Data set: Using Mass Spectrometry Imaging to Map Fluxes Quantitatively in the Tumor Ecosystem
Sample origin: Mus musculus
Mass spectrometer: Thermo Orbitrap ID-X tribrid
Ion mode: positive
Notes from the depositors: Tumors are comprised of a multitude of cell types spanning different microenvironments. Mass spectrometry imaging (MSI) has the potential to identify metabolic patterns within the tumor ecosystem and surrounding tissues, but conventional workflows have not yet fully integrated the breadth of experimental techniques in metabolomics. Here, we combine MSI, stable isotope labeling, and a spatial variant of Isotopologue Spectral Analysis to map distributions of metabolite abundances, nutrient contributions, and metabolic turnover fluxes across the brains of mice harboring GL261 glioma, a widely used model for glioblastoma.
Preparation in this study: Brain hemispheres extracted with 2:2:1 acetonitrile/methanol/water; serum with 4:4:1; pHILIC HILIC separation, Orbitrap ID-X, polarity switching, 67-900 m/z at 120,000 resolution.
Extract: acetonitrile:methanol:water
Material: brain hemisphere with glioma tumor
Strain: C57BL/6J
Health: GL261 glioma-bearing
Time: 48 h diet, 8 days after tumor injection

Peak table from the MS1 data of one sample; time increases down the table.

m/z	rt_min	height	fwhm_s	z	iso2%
365.105	7.76	3.8e3	11	-	-
105.070	7.76	3.4e3	23	-	-
108.068	7.76	3.3e3	17	-	-
132.065	7.76	3.2e3	34	-	-
228.196	7.76	3.2e3	17	-	-
427.095	7.79	4.2e4	13	1	-
408.029	7.79	2.4e4	10	-	-
464.025	7.79	1.7e4	10	-	-
213.073	7.79	1.6e4	44	-	-
152.054	7.79	1.3e4	11	-	-
402.021	7.79	1.2e4	12	-	-
522.009	7.79	8.3e3	10	-	-
543.991	7.79	8.3e3	10	-	-
132.102	7.79	8.1e3	31	-	-
506.006	7.79	7.9e3	10	-	-
232.140	7.79	7.2e3	13	-	-
279.155	7.79	6.0e3	8	-	-
431.177	7.79	4.9e3	8	-	-
759.636	7.79	4.4e3	25	-	-
78.009	7.79	4.2e3	44	-	-
152.082	7.79	3.7e3	44	-	-
126.066	7.79	3.5e3	80	-	-
538.084	7.82	1.4e4	10	-	-
346.125	7.82	9.4e3	23	-	-
89.060	7.82	4.8e3	12	-	-
163.061	7.82	4.5e3	10	-	-
150.055	7.82	3.7e3	29	-	-
124.039	7.82	3.6e3	13	-	-
106.086	7.86	2.3e4	12	-	-
93.045	7.86	2.1e4	32	-	-
164.930	7.86	4.6e3	33	-	-
125.071	7.86	4.2e3	63	-	-
357.122	7.86	3.8e3	13	-	-
146.980	7.89	3.8e4	109	-	-
98.984	7.89	3.3e4	10	-	-
110.070	7.89	3.0e4	23	-	-
234.077	7.89	2.2e4	49	-	-
202.180	7.89	2.0e4	51	-	-
278.125	7.89	1.9e4	17	-	-
426.991	7.89	1.8e4	10	-	-
190.107	7.89	1.8e4	34	-	-
339.014	7.89	1.6e4	12	-	-
290.098	7.89	1.6e4	12	-	-
90.091	7.89	1.4e4	27	-	-
305.001	7.89	1.4e4	10	-	-
617.948	7.89	1.3e4	13	-	-
277.096	7.89	1.1e4	10	-	-
103.075	7.89	8.2e3	15	-	-
123.100	7.89	7.7e3	40	-	-
86.096	7.89	6.7e3	38	-	-
265.056	7.89	6.1e3	12	-	-
132.056	7.89	6.0e3	27	-	-
109.076	7.89	5.4e3	85	-	-
193.133	7.89	4.5e3	13	-	-
159.113	7.89	4.0e3	12	-	-
198.149	7.89	3.4e3	17	-	-
154.123	7.89	2.8e3	15	-	-
283.019	7.92	6.1e4	10	-	-
102.127	7.92	4.8e4	8	-	-
243.074	7.92	2.2e4	13	-	-
375.115	7.92	1.9e4	10	-	-
299.085	7.92	1.5e4	8	-	-
303.032	7.92	1.0e4	8	-	-
360.996	7.92	9.5e3	13	-	-
278.063	7.92	8.5e3	8	-	-
320.109	7.92	6.8e3	8	-	-
768.032	7.92	6.3e3	8	-	-
139.050	7.92	5.1e3	57	-	-
128.071	7.92	5.0e3	36	-	-
107.060	7.92	4.8e3	90	-	-
145.097	7.92	4.0e3	13	-	-
260.076	7.92	3.8e3	8	-	-
115.123	7.92	3.6e3	21	-	-
164.067	7.92	2.5e3	10	-	-
529.985	7.95	6.1e4	10	1	-
589.010	7.95	2.4e4	10	1	-
828.089	7.95	1.8e4	17	-	-
507.987	7.95	1.2e4	10	-	-
551.967	7.95	1.2e4	10	-	-
621.569	7.95	1.2e4	15	-	-
121.086	7.95	9.8e3	12	-	-
545.950	7.95	8.4e3	10	-	-
570.999	7.95	7.4e3	10	-	-
270.148	7.95	5.2e3	29	-	-
133.063	7.95	5.1e3	76	-	-
171.149	7.95	5.0e3	71	-	-
529.973	7.98	5.1e4	10	1	11
709.935	7.98	4.5e4	23	-	-
710.078	7.98	4.5e4	19	-	-
710.221	7.98	3.5e4	15	-	-
263.087	7.98	3.0e4	23	-	-
709.792	7.98	2.8e4	19	1	-
83.060	7.98	2.7e4	55	-	-
710.365	7.98	2.6e4	8	-	-
621.319	7.98	2.0e4	11	2	-
138.091	7.98	1.9e4	29	-	-
74.096	7.98	1.7e4	23	-	-
621.194	7.98	1.6e4	19	2	-
121.966	7.98	1.6e4	19	-	-
567.970	7.98	1.6e4	10	-	-
827.922	7.98	1.4e4	19	3	-
551.954	7.98	1.3e4	10	-	-
589.952	7.98	7.8e3	10	-	-
128.954	7.98	7.8e3	17	-	-
123.080	7.98	7.5e3	38	-	-
706.225	7.98	5.9e3	21	-	-
199.180	7.98	5.3e3	27	-	-
365.105	7.98	5.0e3	8	-	-
567.931	7.98	4.2e3	8	-	-
90.021	7.98	3.7e3	11	-	-
258.920	7.98	3.2e3	12	-	-
205.118	8.02	2.1e4	10	-	-
621.444	8.02	2.0e4	13	-	-
79.041	8.02	2.0e4	49	-	-
710.508	8.02	1.7e4	21	-	-
828.423	8.02	1.1e4	15	-	-
198.953	8.02	9.8e3	25	-	-
124.087	8.02	9.1e3	21	-	-
252.054	8.02	8.5e3	8	-	-
100.076	8.02	7.2e3	53	-	-
333.058	8.02	7.1e3	10	-	-
484.277	8.02	6.4e3	10	-	-
116.002	8.02	4.1e3	27	-	-
148.058	8.05	6.8e4	8	-	-
238.038	8.05	3.7e4	10	-	-
259.042	8.05	2.3e4	8	-	-
249.072	8.05	1.9e4	8	-	-
827.756	8.05	1.0e4	21	-	-
130.086	8.05	6.7e3	36	-	-
276.196	8.05	4.3e3	84	-	-
305.092	8.08	7.4e4	8	1	15
187.000	8.08	2.7e4	8	-	-
305.089	8.08	2.3e4	8	1	-
102.055	8.08	2.3e4	8	-	-
158.044	8.08	2.2e4	8	-	-
709.648	8.08	1.1e4	21	1	-
202.228	8.08	7.7e3	17	-	-
828.691	8.08	4.3e3	31	-	-
347.058	8.08	4.1e3	17	-	-
287.087	8.11	6.1e4	9	1	-
609.189	8.11	5.3e4	8	-	-
408.161	8.11	2.9e4	9	-	-
130.048	8.11	2.8e4	11	-	-
241.082	8.11	2.8e4	9	-	-
538.168	8.11	2.5e4	11	-	-
151.075	8.11	2.4e4	9	-	-
349.062	8.11	1.8e4	11	-	-
208.982	8.11	1.5e4	11	-	-
264.977	8.11	1.1e4	11	-	-
121.086	8.11	1.1e4	11	-	-
539.122	8.11	5.2e3	11	-	-
452.151	8.11	5.1e3	8	-	-
275.037	8.11	4.9e3	11	-	-
269.077	8.14	4.1e4	9	-	-
319.063	8.14	4.1e4	8	-	-
350.156	8.14	2.9e4	13	-	-
173.478	8.14	2.3e4	17	-	-
404.026	8.14	2.2e4	9	-	-
363.151	8.14	1.8e4	9	-	-
289.053	8.14	1.3e4	9	-	-
88.039	8.14	1.2e4	11	-	-
112.051	8.14	1.2e4	46	-	-
140.995	8.14	1.1e4	11	-	-
230.964	8.14	8.1e3	13	-	-
89.115	8.14	6.8e3	15	-	-
475.203	8.14	6.6e3	9	-	-
223.071	8.14	6.2e3	9	-	-
297.081	8.14	5.5e3	15	-	-
136.039	8.14	5.2e3	8	-	-
314.108	8.14	3.8e3	8	-	-
154.086	8.14	3.2e3	53	-	-
123.055	8.17	4.3e4	145	-	-
669.079	8.17	4.0e4	9	1	51
635.141	8.17	1.8e4	9	-	-
444.032	8.17	1.8e4	9	-	-
259.092	8.17	1.5e4	8	-	-
116.071	8.17	9.7e3	11	-	-
279.071	8.17	8.7e3	9	-	-
377.069	8.17	7.2e3	9	-	-
262.140	8.17	7.1e3	8	-	-
111.055	8.17	5.5e3	27	-	-
198.953	8.21	6.3e4	6	-	-
307.083	8.21	4.9e4	11	2	-
151.075	8.21	3.7e4	10	-	-
220.935	8.21	1.7e4	11	-	-
104.037	8.21	1.7e4	13	-	-
590.090	8.21	1.4e4	9	-	-
95.060	8.21	1.3e4	10	-	-
362.964	8.21	1.3e4	10	-	-
789.124	8.21	9.6e3	8	-	-
168.102	8.21	8.8e3	23	-	-
91.054	8.21	7.9e3	9	-	-
308.081	8.21	6.0e3	8	-	-
296.135	8.21	5.1e3	15	-	-
126.091	8.21	3.6e3	25	-	-
134.045	8.24	9.0e3	10	-	-
291.082	8.24	6.8e3	10	-	-
97.076	8.24	3.2e3	10	-	-
352.927	8.27	5.5e4	17	-	-
249.072	8.27	2.0e4	9	-	-
245.077	8.27	1.7e4	13	-	-
121.966	8.27	1.6e4	9	-	-
352.923	8.27	1.5e4	23	-	-
116.143	8.27	1.0e4	40	-	-
129.102	8.27	2.4e3	15	-	-
98.984	8.30	7.5e4	9	-	-
105.045	8.30	2.2e4	51	-	-
93.040	8.30	1.3e4	23	-	-
188.070	8.30	7.1e3	77	-	-
125.071	8.30	6.4e3	27	-	-
202.968	8.30	6.1e3	19	-	-
89.060	8.30	5.7e3	25	-	-
728.809	8.33	2.9e4	34	1	-
355.019	8.33	2.3e4	9	-	-
411.918	8.33	1.7e4	277	-	-
176.965	8.33	1.7e4	21	-	-
299.004	8.33	1.4e4	40	-	-
90.091	8.33	1.4e4	17	-	-
121.086	8.33	1.0e4	21	-	-
199.987	8.33	9.5e3	9	-	-
255.945	8.33	9.1e3	46	-	-
123.964	8.33	8.3e3	30	-	-
390.882	8.33	7.6e3	40	-	-
123.040	8.33	6.9e3	13	-	-
202.228	8.33	6.8e3	40	-	-
80.045	8.33	5.7e3	38	-	-
352.918	8.33	5.4e3	28	-	-
199.180	8.33	5.4e3	44	-	-
116.002	8.33	4.7e3	25	-	-
111.092	8.33	4.3e3	50	-	-
376.902	8.33	3.2e3	15	-	-
704.863	8.36	7.3e4	28	-	-
394.891	8.36	4.7e4	279	-	-
550.881	8.36	4.5e4	283	-	-
374.905	8.36	2.8e4	32	-	-
275.988	8.36	2.8e4	44	-	-
239.967	8.36	2.5e4	38	-	-
550.868	8.36	2.2e4	30	1	-
130.159	8.36	1.6e4	9	-	-
193.995	8.36	1.4e4	44	-	-
392.915	8.36	1.4e4	34	1	-
145.134	8.36	1.2e4	57	-	-
280.994	8.36	1.2e4	34	-	-
393.907	8.36	9.4e3	38	-	-
141.051	8.36	7.7e3	44	-	-
566.846	8.36	6.7e3	13	-	-
113.107	8.36	6.2e3	67	-	-
88.233	8.36	4.3e3	38	-	-
154.123	8.36	4.3e3	44	-	-
726.830	8.36	3.6e3	13	-	-
101.071	8.36	3.5e3	25	-	-
108.068	8.36	3.5e3	32	-	-
98.984	8.40	7.3e4	8	-	-
91.029	8.40	7.1e4	27	1	-
257.978	8.40	6.8e4	36	1	16
92.036	8.40	6.8e4	25	-	-
552.845	8.40	5.3e4	168	-	-
104.037	8.40	1.9e4	46	-	-
880.827	8.40	1.8e4	15	-	-
746.099	8.40	1.1e4	13	-	-
139.018	8.40	8.1e3	36	-	-
317.015	8.40	7.4e3	36	-	-
770.765	8.40	5.6e3	17	-	-
97.991	8.40	5.1e3	65	-	-
344.954	8.40	4.5e3	8	-	-
277.986	8.40	3.4e3	32	-	-
204.089	8.40	2.9e3	27	-	-
80.024	8.40	2.8e3	15	-	-
130.050	8.43	1.8e4	40	-	-
173.478	8.43	1.7e4	13	-	-
98.983	8.43	1.2e4	15	-	-
103.075	8.43	7.5e3	30	-	-
100.076	8.43	6.7e3	11	-	-
241.965	8.43	4.4e3	23	-	-
217.998	8.43	3.8e3	15	-	-
127.050	8.43	2.9e3	19	-	-
123.040	8.46	5.9e3	11	-	-
706.867	8.46	3.5e3	27	-	-
78.009	8.46	3.3e3	32	-	-
97.005	8.46	2.9e3	13	-	-
259.021	8.49	1.0e4	9	-	-
90.055	8.49	4.6e3	9	-	-
182.077	8.49	2.5e3	15	-	-
98.984	8.52	6.4e4	38	-	-
130.159	8.52	1.5e4	25	-	-
152.057	8.52	1.1e4	8	-	-
93.045	8.52	8.7e3	8	-	-
157.028	8.52	7.0e3	40	-	-
103.131	8.52	5.6e3	8	-	-
176.961	8.52	4.6e3	32	-	-
193.143	8.52	3.4e3	29	-	-
150.055	8.52	3.4e3	42	-	-
348.070	8.52	3.0e3	13	-	-
308.085	8.52	2.9e3	11	-	-
110.060	8.52	2.5e3	17	-	-
619.996	8.55	5.6e4	9	1	-
212.092	8.55	5.4e4	9	-	-
176.966	8.55	2.0e4	28	-	-
795.960	8.55	1.3e4	11	-	-
466.014	8.55	8.6e3	9	-	-
123.080	8.55	6.4e3	19	-	-
124.087	8.55	5.3e3	15	-	-
390.968	8.55	4.6e3	9	-	-
74.096	8.58	3.6e4	27	-	-
606.085	8.58	3.1e4	11	1	-
136.062	8.58	2.3e4	28	-	-
80.049	8.58	1.9e4	36	-	-
215.016	8.58	1.3e4	9	-	-
86.060	8.58	9.9e3	10	-	-
444.018	8.58	8.9e3	11	-	-
289.981	8.58	7.8e3	11	-	-
176.963	8.58	7.5e3	27	-	-
484.976	8.58	6.0e3	13	-	-
157.080	8.58	5.6e3	53	-	-
274.041	8.58	4.5e3	8	-	-
193.133	8.58	3.9e3	21	-	-
456.909	8.58	3.6e3	44	-	-
782.049	8.58	3.5e3	9	-	-
112.076	8.58	3.4e3	17	-	-
137.046	8.58	3.4e3	25	-	-
173.081	8.58	3.2e3	27	-	-
124.039	8.58	2.6e3	31	-	-
105.055	8.58	2.6e3	27	-	-
310.087	8.58	2.4e3	13	-	-
202.180	8.62	1.7e4	46	-	-
83.060	8.62	1.2e4	11	-	-
103.075	8.62	7.1e3	29	-	-
89.060	8.62	5.9e3	13	-	-
210.061	8.62	4.8e3	19	-	-
256.030	8.62	4.3e3	8	-	-
138.091	8.65	1.7e4	10	-	-
250.038	8.65	8.3e3	19	-	-
789.621	8.65	5.1e3	17	-	-
748.827	8.65	3.8e3	27	-	-
237.937	8.65	3.1e3	46	-	-
74.096	8.68	5.0e4	29	-	-
592.825	8.68	3.6e3	30	-	-
438.855	8.68	3.6e3	10	-	-
276.989	8.68	3.2e3	10	-	-
792.747	8.68	2.6e3	17	-	-
131.118	8.71	7.3e3	13	-	-
396.887	8.71	6.4e3	23	-	-
188.070	8.71	6.2e3	25	-	-
306.075	8.74	1.8e4	10	-	-
138.091	8.74	1.7e4	23	-	-
93.040	8.74	1.1e4	8	-	-
406.146	8.74	1.1e4	10	-	-
145.134	8.74	1.1e4	23	-	-
93.045	8.74	9.5e3	19	-	-
97.991	8.74	4.9e3	12	-	-
245.027	8.74	4.5e3	8	-	-
236.950	8.74	3.2e3	12	-	-
114.055	8.74	2.4e3	19	-	-
176.968	8.78	5.2e4	34	-	-
243.026	8.78	5.6e3	8	-	-
166.086	8.78	3.2e3	33	-	-
106.053	8.81	6.0e3	36	-	-
95.060	8.81	4.7e3	15	-	-
144.065	8.81	3.3e3	15	-	-
516.968	8.84	6.2e4	12	1	-
212.092	8.84	5.3e4	25	-	-
341.003	8.84	3.9e4	12	-	-
79.041	8.84	2.0e4	13	-	-
498.957	8.84	1.5e4	12	-	-
538.949	8.84	1.3e4	12	-	-
74.096	8.84	1.2e4	25	-	-
527.034	8.84	1.1e4	8	-	-
716.878	8.84	9.5e3	12	-	-
362.985	8.84	8.5e3	12	-	-
540.913	8.84	8.5e3	10	-	-
236.934	8.84	5.4e3	44	-	-
139.018	8.84	5.0e3	15	-	-
692.932	8.87	2.5e4	12	-	-
393.920	8.87	3.8e3	17	-	-
93.040	8.91	1.0e4	8	-	-
273.917	8.91	9.3e3	12	-	-
145.133	8.94	1.2e4	17	-	-
424.102	8.94	1.1e4	8	-	-
139.123	8.94	6.4e3	48	-	-
260.192	8.94	5.7e3	10	-	-
222.149	8.94	4.2e3	67	-	-
159.113	8.94	3.2e3	53	-	-
260.197	8.97	7.6e4	13	1	-
640.045	8.97	3.9e4	11	-	-
353.003	8.97	1.6e4	10	-	-
816.010	8.97	1.0e4	10	-	-
371.014	8.97	7.6e3	8	-	-
97.991	8.97	6.8e3	12	-	-
112.051	9.00	1.5e4	56	-	-
266.967	9.00	1.5e4	11	-	-
205.155	9.00	1.3e4	11	-	-
87.044	9.00	1.1e4	9	-	-
84.044	9.00	6.7e3	36	-	-
90.091	9.03	1.5e4	23	-	-
130.159	9.03	1.3e4	29	-	-
147.076	9.03	1.1e4	19	-	-
93.045	9.03	1.1e4	9	-	-
103.075	9.03	1.0e4	21	-	-
95.060	9.03	8.2e3	23	-	-
273.955	9.03	7.9e3	50	-	-
